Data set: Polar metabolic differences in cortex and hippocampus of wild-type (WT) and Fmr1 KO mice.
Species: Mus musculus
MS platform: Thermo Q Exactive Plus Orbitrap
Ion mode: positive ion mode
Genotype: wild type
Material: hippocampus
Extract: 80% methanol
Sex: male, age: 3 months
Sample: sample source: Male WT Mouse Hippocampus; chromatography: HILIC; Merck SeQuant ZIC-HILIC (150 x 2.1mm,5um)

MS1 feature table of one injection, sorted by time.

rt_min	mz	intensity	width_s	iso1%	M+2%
5.50	407.238	9.6e4	17	-	-
5.50	159.075	9.0e4	11	-	-
5.50	115.095	7.2e4	9	-	-
5.50	128.143	6.4e4	17	-	-
5.50	140.011	6.2e4	14	-	-
5.50	101.108	6.0e4	13	-	-
5.52	76.076	5.3e5	20	-	-
5.52	358.252	7.4e4	13	-	-
5.52	74.098	7.1e4	23	-	-
5.52	121.072	6.9e4	14	-	-
5.52	160.097	5.6e4	10	-	-
5.54	204.092	5.4e5	10	-	-
5.54	204.151	3.6e5	11	-	-
5.54	118.082	2.4e5	13	-	-
5.54	123.081	6.3e4	19	-	-
5.57	127.016	2.8e5	343	-	-
5.57	204.028	1.8e5	17	-	-
5.57	204.097	1.7e5	13	-	-
5.57	509.160	1.5e5	22	-	-
5.57	271.143	1.5e5	22	-	-
5.57	199.091	9.2e4	10	-	-
5.59	502.157	2.0e5	34	-	-
5.59	577.124	1.1e5	23	-	-
5.59	134.081	9.5e4	26	-	-
5.61	118.081	4.1e5	10	-	-
5.61	116.071	3.5e5	44	-	-
5.61	204.144	2.6e5	20	-	-
5.61	204.104	2.4e5	9	-	-
5.61	120.091	2.2e5	11	-	-
5.61	204.220	1.2e5	19	-	-
5.61	430.156	7.4e4	7	-	-
5.64	96.081	3.9e5	137	-	-
5.64	329.139	1.3e5	23	-	-
5.64	152.057	1.3e5	13	-	-
5.64	539.174	1.2e5	20	-	-
5.64	162.072	6.7e4	16	-	-
5.66	204.115	7.2e5	7	-	-
5.66	198.087	5.6e5	20	-	-
5.66	243.185	3.3e5	10	-	-
5.66	106.087	2.7e5	22	-	-
5.66	172.112	2.7e5	10	-	-
5.66	357.187	2.7e5	29	-	-
5.66	137.063	1.9e5	16	-	-
5.66	143.118	1.4e5	7	-	-
5.66	275.160	1.1e5	24	-	-
5.66	286.237	1.0e5	10	-	-
5.66	111.044	8.7e4	75	-	-
5.66	142.122	7.5e4	30	-	-
5.66	127.087	4.8e4	10	-	-
5.69	72.081	6.5e5	10	-	-
5.69	118.082	6.3e5	13	-	-
5.69	561.156	3.5e5	23	-	-
5.69	130.086	2.7e5	13	-	-
5.69	94.040	2.0e5	19	-	-
5.69	321.202	1.3e5	17	-	-
5.69	88.075	8.6e4	14	-	-
5.71	279.093	4.5e5	9	-	-
5.71	114.128	3.0e5	7	-	-
5.71	183.185	2.8e5	9	-	-
5.71	97.076	2.6e5	69	-	-
5.71	137.029	2.6e5	13	-	-
5.71	342.177	2.5e5	22	-	-
5.71	162.112	1.6e5	7	-	-
5.71	131.064	1.6e5	9	-	-
5.71	202.071	1.6e5	14	-	-
5.71	118.073	1.5e5	17	-	-
5.71	140.068	1.4e5	19	-	-
5.71	239.106	1.4e5	14	-	-
5.71	169.133	1.1e5	24	-	-
5.71	174.149	7.5e4	14	-	-
5.71	83.086	5.4e4	20	-	-
5.73	293.075	1.2e5	33	-	-
5.73	545.154	9.8e4	13	-	-
5.73	257.147	9.2e4	7	-	-
5.73	161.096	7.8e4	22	-	-
5.73	109.076	6.9e4	11	-	-
5.76	155.047	6.4e5	146	-	-
5.76	184.064	3.6e5	14	-	-
5.76	270.085	2.1e5	23	-	-
5.76	372.151	1.9e5	29	-	-
5.76	581.132	1.2e5	29	-	-
5.76	175.131	7.2e4	29	-	-
5.76	83.050	6.0e4	16	-	-
5.78	110.035	6.9e5	20	-	-
5.78	81.045	1.4e5	27	-	-
5.78	359.103	1.2e5	19	-	-
5.78	233.113	1.1e5	17	-	-
5.78	381.188	7.4e4	11	-	-
5.78	164.037	7.3e4	7	-	-
5.78	567.136	7.0e4	22	-	-
5.78	142.086	6.6e4	17	-	-
5.81	235.165	2.1e5	14	-	-
5.81	150.052	1.8e5	13	-	-
5.81	327.141	1.4e5	23	-	-
5.81	144.138	1.3e5	66	-	-
5.81	390.161	1.1e5	20	-	-
5.81	443.151	1.1e5	11	-	-
5.81	418.139	9.6e4	14	-	-
5.81	368.192	8.6e4	13	-	-
5.83	137.037	4.0e5	6	-	-
5.83	119.083	3.7e5	22	-	-
5.83	118.097	1.4e5	22	-	-
5.83	171.138	1.1e5	82	-	-
5.83	120.019	1.0e5	14	-	-
5.85	175.071	3.7e5	19	-	-
5.85	136.994	1.8e5	20	-	-
5.85	373.061	1.5e5	20	-	-
5.85	127.073	1.3e5	19	-	-
5.85	843.458	1.1e5	16	-	-
5.85	134.118	9.7e4	50	-	-
5.85	177.134	8.3e4	19	-	-
5.85	240.142	8.0e4	56	-	-
5.85	95.086	6.7e4	55	-	-
5.88	102.055	5.8e5	19	-	-
5.88	126.066	4.5e5	20	-	-
5.88	87.027	3.1e5	17	-	-
5.88	137.058	2.6e5	22	-	-
5.88	151.058	1.8e5	17	-	-
5.88	292.066	1.0e5	27	-	-
5.88	310.095	8.7e4	19	-	-
5.88	134.031	8.2e4	11	-	-
5.88	171.109	5.4e4	17	-	-
5.90	258.108	2.5e5	19	-	-
5.90	83.061	2.3e5	51	-	-
5.90	132.077	8.8e4	30	-	-
5.90	300.278	8.3e4	30	-	-
5.90	279.101	7.8e4	20	-	-
5.93	239.139	4.4e5	134	-	-
5.93	137.030	3.0e5	20	-	-
5.93	159.092	3.0e5	19	-	-
5.93	132.081	2.2e5	17	-	-
5.93	479.149	1.9e5	27	-	-
5.93	313.052	1.7e5	39	-	-
5.93	212.084	1.2e5	43	-	-
5.93	164.092	1.1e5	19	-	-
5.93	194.022	7.7e4	13	-	-
5.93	368.425	6.3e4	9	-	-
5.93	215.094	6.0e4	9	-	-
5.95	428.275	1.0e5	95	-	-
5.95	213.094	8.9e4	75	-	-
5.95	112.087	8.2e4	51	-	-
5.95	393.168	7.2e4	14	-	-
5.97	146.060	5.2e5	17	-	-
5.97	171.076	4.1e5	27	-	-
5.97	118.065	3.7e5	20	-	-
5.97	156.042	2.9e5	12	-	-
5.97	94.066	2.6e5	26	-	-
5.97	144.081	2.5e5	17	-	-
5.97	159.100	2.5e5	9	-	-
5.97	147.076	2.1e5	32	-	-
5.97	178.086	1.4e5	23	-	-
5.97	170.060	1.0e5	19	-	-
5.97	227.043	1.0e5	19	-	-
5.97	190.084	6.5e4	13	-	-
6.00	249.061	1.2e5	7	-	-
6.00	246.108	9.2e4	17	-	-
6.00	101.071	5.6e4	13	-	-
6.02	129.066	5.8e5	23	-	-
6.02	119.086	5.7e5	65	-	-
6.02	276.196	3.5e5	121	24	-
6.02	227.079	1.7e5	14	-	-
6.02	829.766	1.6e5	13	-	-
6.02	143.082	1.5e5	26	-	-
6.02	166.107	1.3e5	16	-	-
6.02	128.071	9.6e4	63	-	-
6.02	176.092	7.8e4	22	-	-
6.02	286.237	5.3e4	13	-	-
6.05	211.069	7.4e5	19	-	-
6.05	534.155	4.5e5	13	23	-
6.05	732.559	3.5e5	6	-	-
6.05	830.366	2.5e5	16	-	-
6.05	234.145	2.2e5	20	-	-
6.05	889.605	1.5e5	10	-	-
6.05	176.038	1.1e5	26	-	-
6.05	175.108	7.7e4	10	-	-
6.07	184.060	4.5e5	36	-	-
6.07	112.046	1.2e5	20	-	-
6.07	830.434	9.4e4	7	-	-
6.07	284.160	7.8e4	20	-	-
6.07	322.187	7.1e4	19	-	-
6.07	365.127	6.6e4	10	-	-
6.07	232.169	5.6e4	25	-	-
6.07	162.022	5.3e4	22	-	-
6.09	778.468	2.3e5	22	-	-
6.09	477.162	1.1e5	28	-	-
6.12	889.393	2.5e5	14	-	-
6.12	732.794	2.0e5	20	-	-
6.12	114.055	1.5e5	32	-	-
6.12	179.048	1.5e5	30	-	-
6.12	156.065	1.4e5	23	-	-
6.12	199.063	1.1e5	20	-	-
6.12	246.079	9.1e4	19	-	-
6.12	130.123	6.6e4	10	-	-
6.14	166.086	2.9e5	29	-	-
6.14	148.060	2.6e5	20	-	-
6.14	367.143	2.5e5	29	-	-
6.14	778.657	1.6e5	19	-	-
6.14	140.053	1.1e5	20	-	-
6.14	957.343	1.0e5	12	-	-
6.14	119.016	1.0e5	14	-	-
